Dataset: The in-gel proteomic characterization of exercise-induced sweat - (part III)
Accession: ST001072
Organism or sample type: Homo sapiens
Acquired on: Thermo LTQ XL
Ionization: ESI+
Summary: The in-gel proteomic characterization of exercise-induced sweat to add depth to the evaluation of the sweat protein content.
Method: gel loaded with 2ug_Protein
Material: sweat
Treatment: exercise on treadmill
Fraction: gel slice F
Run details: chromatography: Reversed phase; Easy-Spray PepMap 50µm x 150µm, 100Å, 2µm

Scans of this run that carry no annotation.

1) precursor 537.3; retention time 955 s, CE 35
	381.3[190]
	477.3[426]
	519.3[999]
	520.3[50]

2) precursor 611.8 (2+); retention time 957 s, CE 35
	346.1[154]
	403.9[359]
	461.5[165]
	483.4[45]
	517.7[41]
	535.5[41]
	547.4[190]
	575.4[62]
	593.0[116]
	594.1[178]
	602.8[999]
	603.4[294]

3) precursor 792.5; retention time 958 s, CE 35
	382.2[56]
	510.2[47]
	527.4[45]
	545.3[84]
	567.3[276]
	628.4[45]
	646.4[204]
	664.4[598]
	677.7[125]
	678.3[77]
	728.2[86]
	734.8[54]
	743.1[68]
	748.3[77]
	756.6[94]
	762.3[67]
	767.7[98]
	770.8[47]
	772.7[47]
	774.5[999]
	775.4[130]
	777.4[110]
	779.3[83]
	780.2[45]
	780.9[45]

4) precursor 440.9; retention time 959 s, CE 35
	159.0[291]
	310.2[164]
	313.1[77]
	326.9[106]
	328.0[198]
	341.6[59]
	346.7[67]
	348.1[80]
	362.1[64]
	366.5[65]
	369.7[64]
	377.0[85]
	388.6[60]
	397.1[185]
	398.0[100]
	399.4[79]
	409.7[60]
	411.2[152]
	412.0[142]
	414.0[90]
	417.6[67]
	420.6[115]
	423.1[712]
	424.0[999]
	425.1[321]
	431.4[139]
	432.4[581]
	433.6[166]

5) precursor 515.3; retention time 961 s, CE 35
	158.1[96]
	175.1[524]
	214.1[48]
	224.5[46]
	225.2[106]
	242.1[397]
	256.3[48]
	257.2[617]
	271.1[97]
	274.3[165]
	323.1[53]
	324.2[51]
	325.3[56]
	341.3[180]
	367.3[124]
	368.3[118]
	382.3[65]
	385.2[111]
	402.4[66]
	463.4[65]
	473.3[58]
	480.3[413]
	481.4[570]
	496.8[114]
	497.6[360]
	498.4[999]
	505.5[72]
	506.4[98]

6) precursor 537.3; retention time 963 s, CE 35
	381.4[216]
	477.3[439]
	519.3[999]
	520.3[53]

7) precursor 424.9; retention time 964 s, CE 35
	147.0[109]
	148.1[56]
	158.9[999]
	310.1[77]
	311.0[114]
	330.9[320]
	349.0[57]
	389.1[58]
	393.4[44]
	395.3[78]
	403.0[49]
	404.1[56]
	406.1[312]
	407.0[348]
	408.1[42]
	415.2[365]
	416.0[281]

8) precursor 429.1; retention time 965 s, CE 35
	293.0[110]
	318.9[50]
	341.0[999]
	358.7[104]
	411.0[89]
	419.1[40]
	420.0[46]

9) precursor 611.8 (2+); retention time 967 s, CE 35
	346.3[172]
	403.8[339]
	461.3[173]
	496.8[76]
	517.2[45]
	547.3[163]
	547.9[51]
	575.2[50]
	593.2[112]
	594.1[102]
	602.8[999]
	603.5[323]

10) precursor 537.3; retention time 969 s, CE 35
	381.2[223]
	477.3[430]
	519.3[999]
	520.3[47]

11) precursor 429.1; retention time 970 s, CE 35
	293.0[88]
	315.0[56]
	319.0[42]
	341.1[999]
	358.5[97]
	411.0[93]
	419.5[46]

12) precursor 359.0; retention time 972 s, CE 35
	268.1[53]
	269.1[101]
	270.0[228]
	287.9[64]
	327.0[69]
	329.2[66]
	340.9[999]
	342.0[61]
	349.4[55]
	350.4[82]
	358.6[62]
